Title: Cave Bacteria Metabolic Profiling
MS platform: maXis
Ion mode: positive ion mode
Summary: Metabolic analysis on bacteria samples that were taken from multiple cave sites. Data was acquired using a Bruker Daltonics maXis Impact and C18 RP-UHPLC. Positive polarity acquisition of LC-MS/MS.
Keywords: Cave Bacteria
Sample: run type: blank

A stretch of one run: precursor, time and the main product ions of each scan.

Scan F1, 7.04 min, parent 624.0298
(477.9872 : 45)
(540.0034 : 109)
(622.0283 : 1000)

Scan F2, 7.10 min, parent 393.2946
(116.9858 : 50)
(119.0870 : 43)
(121.0254 : 73)
(149.0226 : 1000)
(149.0763 : 45)
(150.0274 : 85)
(161.0942 : 44)
(167.0328 : 49)
(169.0072 : 45)
(170.9929 : 64)
(173.0104 : 61)
(174.9896 : 57)
(177.0059 : 84)
(184.9860 : 57)
(185.0106 : 63)
(189.0073 : 105)
(199.0020 : 49)
(229.1555 : 68)
(275.1184 : 52)
(313.1642 : 51)
(327.1533 : 54)
(329.1798 : 54)
(330.1787 : 50)
(331.1852 : 100)
(367.1970 : 70)
(375.3629 : 51)
(391.2793 : 104)
(391.3140 : 103)

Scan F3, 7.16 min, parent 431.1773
(119.0833 : 87)
(153.0640 : 96)
(161.9997 : 90)
(171.0094 : 89)
(179.1490 : 79)
(184.0347 : 109)
(187.1080 : 93)
(194.9939 : 163)
(206.0253 : 93)
(207.0966 : 92)
(210.9868 : 120)
(213.0045 : 110)
(214.9823 : 90)
(244.0734 : 104)
(251.0424 : 93)
(251.1011 : 85)
(277.0673 : 106)
(293.1793 : 89)
(316.9715 : 93)
(325.2206 : 78)
(325.3317 : 109)
(325.9128 : 85)
(333.0095 : 113)
(346.3475 : 98)
(415.1390 : 123)
(416.4022 : 93)
(418.1360 : 87)
(431.1758 : 1000)

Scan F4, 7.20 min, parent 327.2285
(95.0873 : 73)
(105.0665 : 73)
(121.1000 : 61)
(131.1069 : 61)
(149.0964 : 102)
(162.1339 : 68)
(165.1139 : 135)
(172.9829 : 62)
(201.0852 : 66)
(205.1276 : 63)
(211.8782 : 56)
(213.0139 : 65)
(215.2099 : 63)
(232.8734 : 57)
(240.1549 : 81)
(243.9059 : 69)
(245.0341 : 68)
(247.2389 : 69)
(262.8876 : 60)
(284.2972 : 66)
(285.2824 : 57)
(303.2919 : 65)
(304.2903 : 63)
(309.2025 : 66)
(310.2939 : 71)
(325.2108 : 113)
(325.3247 : 107)
(327.2274 : 1000)

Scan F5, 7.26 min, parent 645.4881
(138.1056 : 70)
(158.9731 : 61)
(161.0777 : 78)
(184.8826 : 70)
(185.8948 : 65)
(187.1517 : 88)
(190.9012 : 65)
(226.9062 : 86)
(256.8445 : 66)
(295.1370 : 65)
(297.1723 : 68)
(305.2473 : 61)
(306.1483 : 63)
(311.2927 : 72)
(335.1607 : 66)
(337.0958 : 72)
(338.1221 : 67)
(361.1443 : 61)
(365.1300 : 63)
(367.1640 : 74)
(369.1969 : 62)
(376.9481 : 85)
(402.3510 : 73)
(459.3100 : 74)
(464.7619 : 66)
(466.7008 : 62)
(496.6635 : 82)
(645.4888 : 1000)

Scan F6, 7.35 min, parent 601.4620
(91.0566 : 64)
(177.1700 : 77)
(178.9868 : 71)
(189.0027 : 88)
(202.9839 : 76)
(220.0984 : 60)
(222.8762 : 85)
(247.2046 : 61)
(271.8220 : 64)
(278.8041 : 59)
(284.8069 : 72)
(294.9015 : 59)
(301.1605 : 62)
(311.3173 : 75)
(319.9086 : 85)
(325.2100 : 61)
(327.2365 : 61)
(329.2369 : 67)
(332.1290 : 65)
(370.0300 : 64)
(397.7670 : 62)
(417.7748 : 68)
(448.3891 : 67)
(487.1498 : 75)
(497.0179 : 67)
(556.5070 : 65)
(592.1684 : 65)
(601.4616 : 1000)

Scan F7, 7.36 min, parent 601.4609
(96.9200 : 78)
(158.9631 : 71)
(159.9671 : 68)
(178.1158 : 74)
(184.9204 : 78)
(269.1088 : 87)
(271.0262 : 66)
(284.8304 : 76)
(301.1405 : 80)
(311.2858 : 66)
(311.9454 : 91)
(322.0669 : 70)
(328.7938 : 75)
(330.8153 : 67)
(333.1042 : 74)
(357.1438 : 64)
(406.1678 : 84)
(428.7424 : 76)
(459.2973 : 67)
(468.1104 : 79)
(474.7828 : 67)
(477.1158 : 92)
(479.7375 : 83)
(497.1110 : 72)
(558.0062 : 93)
(560.0765 : 89)
(598.5948 : 85)
(601.4612 : 1000)

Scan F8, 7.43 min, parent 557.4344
(184.8907 : 147)
(202.8594 : 71)
(205.0367 : 111)
(225.0298 : 74)
(241.2004 : 114)
(241.9295 : 82)
(261.2434 : 131)
(261.8285 : 71)
(281.1556 : 89)
(286.8300 : 76)
(287.9150 : 107)
(321.2328 : 107)
(322.2382 : 83)
(343.1445 : 83)
(361.0613 : 105)
(368.1894 : 111)
(375.1407 : 73)
(375.1754 : 100)
(383.9349 : 73)
(420.3587 : 100)
(433.3687 : 76)
(440.6905 : 78)
(444.7264 : 96)
(454.6996 : 85)
(468.0933 : 76)
(478.8107 : 78)
(517.1324 : 73)
(557.4361 : 1000)

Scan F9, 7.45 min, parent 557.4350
(138.9080 : 56)
(153.9878 : 55)
(158.9630 : 69)
(162.9043 : 64)
(180.0043 : 53)
(184.8911 : 64)
(187.0348 : 53)
(197.0301 : 62)
(209.0292 : 56)
(219.1763 : 55)
(268.9033 : 66)
(280.1931 : 54)
(295.1302 : 65)
(301.2155 : 70)
(307.2726 : 62)
(315.1871 : 66)
(347.8217 : 66)
(355.2493 : 76)
(374.8326 : 65)
(398.9214 : 60)
(415.9768 : 55)
(417.2183 : 66)
(425.1035 : 56)
(436.8431 : 74)
(437.1963 : 77)
(457.8159 : 65)
(545.1335 : 65)
(557.4364 : 1000)

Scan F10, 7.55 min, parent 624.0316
(477.9879 : 46)
(540.0051 : 124)
(622.0292 : 1000)

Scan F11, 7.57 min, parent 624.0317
(477.9884 : 45)
(540.0043 : 109)
(622.0286 : 1000)

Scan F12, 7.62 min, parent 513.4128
(102.0867 : 90)
(131.9276 : 72)
(135.0784 : 94)
(140.0630 : 99)
(161.8809 : 81)
(184.8798 : 69)
(204.9540 : 78)
(212.1242 : 80)
(256.2627 : 125)
(258.2511 : 78)
(270.8232 : 107)
(283.2575 : 242)
(284.2611 : 174)
(301.1328 : 74)
(311.2891 : 101)
(318.8323 : 76)
(328.2388 : 127)
(364.0776 : 83)
(374.2708 : 80)
(379.1628 : 99)
(382.7865 : 70)
(395.3008 : 67)
(396.0746 : 67)
(410.2559 : 70)
(435.9170 : 87)
(445.6740 : 67)
(495.4236 : 96)
(513.4109 : 1000)

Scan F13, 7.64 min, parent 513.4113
(95.0485 : 105)
(136.0622 : 85)
(151.9789 : 105)
(174.9149 : 74)
(230.9149 : 83)
(256.2621 : 90)
(264.9507 : 91)
(269.0401 : 88)
(274.2655 : 78)
(275.2704 : 76)
(276.9417 : 73)
(282.0193 : 91)
(283.2573 : 91)
(284.2659 : 93)
(285.2799 : 86)
(294.8910 : 112)
(299.1044 : 108)
(321.0294 : 100)
(329.2479 : 91)
(344.3197 : 90)
(344.7699 : 90)
(371.7869 : 105)
(375.7104 : 85)
(406.9009 : 110)
(432.0823 : 85)
(457.2884 : 90)
(473.3283 : 80)
(513.4120 : 1000)

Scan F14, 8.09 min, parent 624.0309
(477.9872 : 52)
(540.0042 : 132)
(622.0288 : 1000)

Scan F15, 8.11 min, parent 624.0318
(477.9872 : 48)
(540.0046 : 118)
(622.0290 : 1000)

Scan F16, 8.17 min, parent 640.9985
(137.0702 : 83)
(186.1223 : 83)
(195.0372 : 79)
(197.0354 : 90)
(232.9248 : 112)
(288.9712 : 102)
(289.9350 : 88)
(320.9865 : 108)
(324.8943 : 91)
(328.9988 : 80)
(330.1969 : 80)
(338.0046 : 80)
(414.4210 : 86)
(446.4502 : 112)
(498.9867 : 80)
(500.0081 : 82)
(517.9960 : 118)
(522.0204 : 80)
(528.5167 : 94)
(537.2578 : 98)
(540.0018 : 142)
(551.1081 : 83)
(557.0792 : 92)
(583.0305 : 132)
(602.0198 : 1000)
(603.0305 : 115)
(617.9681 : 90)
(641.0012 : 140)

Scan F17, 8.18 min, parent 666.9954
(93.0456 : 56)
(145.0967 : 60)
(152.1064 : 65)
(176.1024 : 56)
(212.0140 : 55)
(217.1268 : 72)
(226.1162 : 57)
(248.8885 : 62)
(314.1430 : 59)
(331.9655 : 67)
(373.2483 : 67)
(394.3249 : 59)
(421.1164 : 65)
(442.8037 : 62)
(446.7855 : 61)
(490.1458 : 70)
(494.2205 : 61)
(518.0043 : 105)
(525.5716 : 62)
(540.0023 : 153)
(550.8375 : 69)
(570.5533 : 57)
(576.9715 : 66)
(602.0203 : 131)
(622.0249 : 1000)
(623.0182 : 65)
(624.0335 : 71)
(661.3928 : 74)

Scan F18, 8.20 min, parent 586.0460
(120.0826 : 98)
(129.0664 : 103)
(168.0047 : 112)
(222.9708 : 100)
(226.9688 : 111)
(235.0379 : 106)
(267.9330 : 98)
(291.9354 : 154)
(326.7672 : 98)
(336.9740 : 101)
(337.0260 : 100)
(343.3096 : 117)
(345.0465 : 98)
(352.0192 : 149)
(352.8738 : 93)
(353.1277 : 96)
(359.2454 : 151)
(390.3091 : 91)
(393.9633 : 141)
(413.9844 : 151)
(455.9836 : 103)
(467.0739 : 96)
(475.9974 : 255)
(476.0824 : 114)
(558.0132 : 1000)
(559.0209 : 130)
(559.2198 : 95)
(586.0475 : 324)

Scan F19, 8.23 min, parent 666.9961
(195.1149 : 66)
(197.1415 : 61)
(209.9726 : 61)
(234.9008 : 88)
(246.1334 : 76)
(249.1802 : 77)
(254.1181 : 62)
(287.0922 : 80)
(292.1426 : 66)
(297.2096 : 62)
(306.7080 : 70)
(309.0728 : 63)
(334.9746 : 61)
(343.2139 : 62)
(354.9267 : 89)
(367.1368 : 65)
(403.4916 : 70)
(437.9484 : 68)
(480.0939 : 70)
(502.2556 : 63)
(515.1852 : 76)
(540.0071 : 256)
(602.0194 : 125)
(622.0245 : 1000)
(623.0226 : 140)
(624.0200 : 63)
(626.4064 : 62)
(633.9261 : 70)

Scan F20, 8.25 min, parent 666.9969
(152.9435 : 70)
(177.0983 : 70)
(182.0902 : 70)
(206.9220 : 96)
(229.9643 : 71)
(264.1328 : 72)
(269.9307 : 75)
(291.1310 : 75)
(321.2180 : 76)
(363.2509 : 71)
(379.0890 : 76)
(384.7838 : 73)
(394.8817 : 77)
(443.1510 : 77)
(478.9187 : 82)
(485.5054 : 71)
(497.3630 : 82)
(509.7899 : 80)
(519.8926 : 90)
(530.7903 : 71)
(540.0045 : 204)
(549.7137 : 84)
(602.0229 : 127)
(606.6795 : 99)
(621.8924 : 114)
(622.0248 : 1000)
(623.0311 : 301)
(641.0190 : 80)

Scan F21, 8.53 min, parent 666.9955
(187.1407 : 42)
(241.1291 : 42)
(248.9764 : 49)
(260.9733 : 42)
(271.9725 : 41)
(275.1847 : 50)
(280.1696 : 41)
(322.1772 : 43)
(344.9544 : 41)
(359.2314 : 41)
(364.8364 : 46)
(393.9718 : 42)
(413.9722 : 46)
(477.9787 : 51)
(478.9606 : 54)
(487.9482 : 50)
(498.0151 : 55)
(511.1779 : 47)
(518.2173 : 41)
(520.0043 : 48)
(540.0029 : 106)
(541.0031 : 51)
(548.2097 : 41)
(582.0145 : 60)
(622.0272 : 1000)
(623.0284 : 136)
(624.0289 : 54)
(643.4206 : 48)

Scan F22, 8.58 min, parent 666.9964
(213.0805 : 41)
(457.9826 : 57)
(477.9811 : 103)
(478.0162 : 56)
(540.0049 : 120)
(602.0212 : 111)
(602.0936 : 49)
(622.0272 : 1000)
(623.0300 : 186)
(646.8284 : 45)

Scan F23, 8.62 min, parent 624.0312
(477.9875 : 56)
(540.0041 : 133)
(558.0142 : 44)
(622.0291 : 1000)

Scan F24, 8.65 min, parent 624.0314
(477.9872 : 52)
(540.0036 : 127)
(558.0142 : 43)
(622.0285 : 1000)

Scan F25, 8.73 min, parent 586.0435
(105.0012 : 85)
(125.9921 : 98)
(164.9640 : 82)
(195.0760 : 71)
(206.9648 : 117)
(236.1393 : 93)
(249.1300 : 71)
(307.9695 : 72)
(332.9428 : 115)
(348.9194 : 67)
(351.9615 : 71)
(353.0157 : 67)
(374.8899 : 66)
(393.9648 : 69)
(411.9789 : 105)
(416.9498 : 66)
(454.8515 : 77)
(455.9902 : 177)
(456.9991 : 82)
(475.9885 : 186)
(481.4843 : 70)
(513.9633 : 73)
(522.8063 : 69)
(526.6311 : 66)
(558.0117 : 1000)
(559.0176 : 206)
(561.0262 : 69)
(586.0468 : 215)

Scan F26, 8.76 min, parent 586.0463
(110.0758 : 106)
(168.9723 : 102)
(195.9794 : 106)
(254.9680 : 99)
(285.2037 : 108)
(290.9286 : 101)
(301.0842 : 157)
(309.9436 : 190)
(311.0048 : 136)
(319.8903 : 109)
(358.8395 : 102)
(373.9573 : 141)
(378.8026 : 109)
(393.9740 : 171)
(413.9679 : 143)
(431.6607 : 122)
(441.3911 : 145)
(455.9865 : 164)
(475.9893 : 451)
(493.9904 : 134)
(495.9905 : 120)
(507.2708 : 113)
(556.9283 : 101)
(558.0147 : 1000)
(559.0172 : 258)
(560.0380 : 166)
(561.1299 : 116)
(586.0500 : 529)

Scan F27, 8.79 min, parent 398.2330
(113.9638 : 220)
(115.9589 : 1000)
(117.9592 : 74)
(125.9903 : 59)
(133.9689 : 330)
(168.0016 : 82)
(177.9728 : 76)
(227.9246 : 86)
(247.9316 : 174)
(254.9227 : 78)
(265.9399 : 92)
(269.9370 : 59)
(271.9291 : 94)
(274.9703 : 126)
(287.9480 : 70)
(289.9410 : 87)
(290.9230 : 94)
(295.9777 : 112)
(309.9548 : 113)
(316.9818 : 67)
(327.9684 : 64)
(329.9564 : 76)
(331.9508 : 96)
(333.9442 : 68)
(355.9491 : 93)
(373.9611 : 220)
(393.9652 : 180)
(395.9661 : 90)

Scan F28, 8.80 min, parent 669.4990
(140.0064 : 49)
(147.0814 : 42)
(176.9079 : 43)
(263.0485 : 58)
(287.1731 : 43)
(318.9847 : 52)
(342.2425 : 49)
(352.9299 : 49)
(393.9619 : 52)
(394.9568 : 42)
(395.9648 : 43)
(413.9547 : 46)
(415.9825 : 51)
(431.0333 : 43)
(455.9870 : 44)
(457.9720 : 46)
(477.9849 : 122)
(540.0034 : 221)
(558.0188 : 76)
(602.0189 : 92)
(603.0023 : 43)
(604.0289 : 50)
(621.3672 : 58)
(622.0256 : 1000)
(623.0281 : 111)
(624.0271 : 71)
(631.0068 : 49)
(666.9926 : 43)

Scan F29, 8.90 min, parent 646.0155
(127.0868 : 136)
(164.9374 : 90)
(165.1647 : 83)
(172.8807 : 81)
(256.1055 : 107)
(300.9048 : 123)
(309.1042 : 118)
(322.8695 : 83)
(329.1863 : 96)
(353.1650 : 92)
(359.2417 : 83)
(366.1282 : 83)
(378.9264 : 92)
(379.2824 : 99)
(392.9052 : 109)
(429.0299 : 149)
(465.1041 : 105)
(479.1449 : 87)
(489.9434 : 105)
(511.1731 : 116)
(515.0453 : 81)
(528.8457 : 92)
(533.1192 : 85)
(551.9203 : 83)
(565.8719 : 94)
(621.4574 : 118)
(644.0100 : 1000)
(644.1111 : 87)

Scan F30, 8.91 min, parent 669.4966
(161.8630 : 52)
(289.9408 : 60)
(396.8947 : 55)
(455.9783 : 62)
(518.0104 : 43)
(519.9891 : 46)
(540.0038 : 152)
(541.0085 : 47)
(602.0179 : 53)
(622.0260 : 1000)
(622.1372 : 48)
(623.0259 : 168)
(624.0353 : 68)

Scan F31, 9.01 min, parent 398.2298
(113.9627 : 373)
(115.9604 : 1000)
(116.9590 : 184)
(125.9890 : 204)
(133.9712 : 202)
(201.9796 : 110)
(223.0896 : 109)
(229.9239 : 188)
(243.9336 : 136)
(245.9383 : 117)
(247.9306 : 223)
(253.9996 : 110)
(254.9256 : 121)
(269.9409 : 113)
(277.9661 : 168)
(287.9438 : 168)
(294.9694 : 110)
(295.9796 : 274)
(311.9453 : 104)
(326.9865 : 243)
(330.9414 : 106)
(331.9557 : 135)
(333.9511 : 163)
(351.9598 : 113)
(353.9581 : 127)
(355.9546 : 136)
(375.9625 : 128)
(393.9676 : 102)

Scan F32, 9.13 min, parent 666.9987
(475.9955 : 42)
(539.9965 : 100)
(622.0281 : 1000)
(623.0282 : 163)
(624.0302 : 41)

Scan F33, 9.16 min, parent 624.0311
(477.9878 : 52)
(540.0049 : 137)
(558.0143 : 42)
(622.0291 : 1000)

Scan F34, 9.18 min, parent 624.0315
(477.9883 : 49)
(540.0042 : 137)
(622.0289 : 1000)

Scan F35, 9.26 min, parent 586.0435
(132.0805 : 107)
(163.0081 : 109)
(228.9285 : 148)
(272.9305 : 102)
(275.0493 : 131)
(309.9541 : 105)
(313.1974 : 109)
(330.9812 : 111)
(332.2336 : 115)
(336.8399 : 131)
(353.1875 : 104)
(356.2198 : 129)
(387.2246 : 122)
(391.9641 : 104)
(414.9998 : 111)
(426.2385 : 102)
(429.9898 : 111)
(450.1791 : 102)
(455.9899 : 353)
(475.9934 : 259)
(477.0049 : 128)
(494.0128 : 118)
(539.3054 : 150)
(544.9054 : 148)
(558.0145 : 1000)
(558.1768 : 166)
(559.0206 : 434)
(586.0463 : 362)

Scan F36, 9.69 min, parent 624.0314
(477.9871 : 52)
(540.0040 : 127)
(558.0140 : 42)
(622.0286 : 1000)

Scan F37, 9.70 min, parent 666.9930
(125.9979 : 70)
(129.1048 : 55)
(136.0830 : 70)
(169.8571 : 96)
(183.1190 : 58)
(187.1080 : 57)
(196.0629 : 54)
(198.0859 : 59)
(214.1175 : 57)
(216.1393 : 54)
(232.9248 : 59)
(246.1129 : 65)
(283.0548 : 55)
(289.9418 : 65)
(352.9290 : 55)
(358.8470 : 56)
(446.2403 : 56)
(455.8737 : 57)
(455.9825 : 74)
(456.1794 : 57)
(475.2327 : 60)
(477.9741 : 63)
(540.0194 : 110)
(558.0222 : 78)
(622.0267 : 1000)
(623.0256 : 132)
(632.6149 : 60)
(645.2670 : 66)

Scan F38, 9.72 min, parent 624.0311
(477.9872 : 48)
(540.0042 : 113)
(622.0289 : 1000)

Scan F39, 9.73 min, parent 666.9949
(129.0989 : 120)
(147.1151 : 70)
(148.1101 : 77)
(180.0200 : 91)
(209.0951 : 104)
(221.0930 : 74)
(235.1202 : 82)
(238.9548 : 68)
(337.1209 : 73)
(371.2579 : 74)
(371.9208 : 73)
(393.9697 : 88)
(396.2020 : 72)
(409.6679 : 72)
(457.9727 : 84)
(475.9826 : 72)
(477.9848 : 115)
(513.3326 : 73)
(518.0040 : 78)
(528.0827 : 72)
(540.0078 : 132)
(549.7557 : 85)
(617.8343 : 101)
(621.8577 : 69)
(621.9370 : 91)
(622.0269 : 1000)
(623.0317 : 224)
(658.1558 : 73)

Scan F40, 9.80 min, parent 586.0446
(120.0805 : 66)
(123.0567 : 76)
(184.9661 : 61)
(206.9649 : 66)
(232.9157 : 68)
(240.0992 : 67)
(244.9249 : 77)
(248.9763 : 69)
(249.9055 : 92)
(251.9585 : 70)
(253.9249 : 93)
(277.1830 : 73)
(306.9657 : 67)
(331.9456 : 98)
(369.7237 : 74)
(373.9632 : 74)
(392.0743 : 92)
(393.9665 : 62)
(401.2468 : 69)
(411.9788 : 67)
(433.9682 : 62)
(455.9825 : 193)
(456.9707 : 120)
(475.9886 : 166)
(519.8019 : 83)
(558.0145 : 1000)
(559.0146 : 90)
(586.0446 : 273)

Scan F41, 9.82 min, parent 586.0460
(171.9511 : 108)
(184.1614 : 110)
(249.9904 : 135)
(286.9876 : 107)
(309.9612 : 123)
(311.0014 : 114)
(313.2056 : 130)
(327.9326 : 108)
(331.2055 : 108)
(346.9619 : 107)
(349.1535 : 114)
(349.2278 : 112)
(351.9596 : 108)
(352.0195 : 115)
(363.9105 : 119)
(369.0705 : 112)
(393.9642 : 231)
(411.9806 : 107)
(418.9127 : 131)
(455.9820 : 165)
(475.9944 : 318)
(491.2600 : 128)
(505.3387 : 117)
(538.0261 : 121)
(540.3493 : 117)
(558.0134 : 1000)
(559.0241 : 178)
(586.0457 : 398)

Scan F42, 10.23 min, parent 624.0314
(477.9872 : 52)
(540.0042 : 127)
(622.0284 : 1000)

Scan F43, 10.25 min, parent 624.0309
(477.9881 : 44)
(540.0042 : 126)
(622.0286 : 1000)

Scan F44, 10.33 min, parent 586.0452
(125.9890 : 132)
(184.8864 : 132)
(185.1690 : 156)
(193.0216 : 173)
(227.9672 : 132)
(232.9218 : 156)
(259.1302 : 125)
(286.9138 : 125)
(287.9475 : 184)
(323.1984 : 134)
(327.2255 : 156)
(328.2242 : 130)
(331.9475 : 209)
(333.2199 : 153)
(343.2287 : 175)
(349.9726 : 134)
(393.9702 : 171)
(411.9836 : 203)
(413.9711 : 307)
(455.9824 : 149)
(459.3649 : 149)
(475.9912 : 581)
(493.9992 : 166)
(496.0017 : 132)
(503.0491 : 149)
(558.0167 : 1000)
(559.0214 : 270)
(586.0498 : 592)

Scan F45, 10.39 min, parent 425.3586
(107.0891 : 81)
(125.0914 : 81)
(143.0117 : 77)
(150.0225 : 94)
(157.9695 : 94)
(159.0305 : 115)
(174.1271 : 105)
(177.0031 : 96)
(183.0248 : 99)
(186.1603 : 117)
(193.0878 : 78)
(217.8597 : 78)
(239.0347 : 93)
(267.0873 : 83)
(267.1100 : 89)
(310.8156 : 77)
(313.2130 : 80)
(329.1611 : 85)
(329.2116 : 80)
(332.2264 : 110)
(335.1675 : 81)
(341.2026 : 81)
(342.2314 : 91)
(369.1907 : 85)
(382.1914 : 99)
(387.1660 : 81)
(423.1258 : 81)
(425.3577 : 1000)

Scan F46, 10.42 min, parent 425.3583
(104.0704 : 63)
(134.0892 : 72)
(143.9880 : 54)
(153.0000 : 68)
(159.9970 : 59)
(165.0524 : 51)
(172.9853 : 80)
(191.0080 : 60)
(196.0350 : 52)
(199.0046 : 57)
(223.1104 : 52)
(224.1180 : 62)
(233.0977 : 59)
(239.0285 : 61)
(247.0949 : 83)
(267.1035 : 55)
(277.1202 : 67)
(294.2153 : 57)
(324.3251 : 100)
(333.2017 : 57)
(335.1602 : 55)
(355.1926 : 57)
(359.2086 : 52)
(363.0388 : 59)
(365.1362 : 53)
(383.2102 : 75)
(423.3425 : 63)
(425.3581 : 1000)

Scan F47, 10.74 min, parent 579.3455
(110.9553 : 110)
(142.9497 : 101)
(167.1040 : 103)
(183.1348 : 96)
(190.1324 : 103)
(195.0647 : 93)
(199.0576 : 93)
(211.1376 : 94)
(214.1172 : 94)
(267.0836 : 93)
(293.9115 : 101)
(301.1314 : 209)
(312.1938 : 99)
(312.3238 : 93)
(325.2235 : 115)
(327.2229 : 125)
(328.2344 : 125)
(337.1386 : 106)
(343.1434 : 93)
(361.1811 : 94)
(375.1550 : 118)
(409.1847 : 113)
(410.1865 : 113)
(491.2635 : 113)
(493.2481 : 94)
(524.2383 : 101)
(577.3842 : 164)
(579.3458 : 1000)

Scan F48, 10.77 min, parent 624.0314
(477.9868 : 55)
(540.0033 : 129)
(622.0283 : 1000)

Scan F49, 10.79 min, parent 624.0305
(477.9868 : 50)
(540.0031 : 142)
(558.0138 : 42)
(622.0280 : 1000)

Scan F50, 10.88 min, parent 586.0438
(95.1006 : 73)
(99.9886 : 69)
(125.9888 : 66)
(185.0200 : 68)
(185.9555 : 71)
(195.1758 : 67)
(204.9725 : 78)
(212.9061 : 70)
(226.9386 : 72)
(257.2645 : 89)
(285.2190 : 67)
(285.9445 : 95)
(287.2378 : 76)
(288.0053 : 70)
(312.0078 : 70)
(332.2600 : 66)
(335.1209 : 99)
(342.7717 : 71)
(367.2430 : 69)
(393.9654 : 158)
(413.9741 : 151)
(455.9824 : 194)
(475.9896 : 270)
(494.0062 : 73)
(540.0113 : 93)
(558.0154 : 1000)
(559.0175 : 190)
(586.0456 : 451)

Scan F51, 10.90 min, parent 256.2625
(102.0905 : 183)
(103.0770 : 131)
(109.1018 : 86)
(117.0717 : 71)
(124.1061 : 94)
(128.0610 : 76)
(129.0617 : 74)
(133.0667 : 86)
(135.1106 : 91)
(146.1064 : 81)
(163.1449 : 91)
(172.1704 : 114)
(177.0954 : 82)
(180.9651 : 91)
(182.1060 : 91)
(189.0923 : 81)
(196.1322 : 86)
(197.1496 : 96)
(198.1330 : 113)
(199.1502 : 101)
(203.1080 : 86)
(212.0947 : 82)
(217.1148 : 82)
(219.1492 : 101)
(225.0888 : 82)
(239.2680 : 101)
(241.1472 : 131)
(256.2612 : 1000)
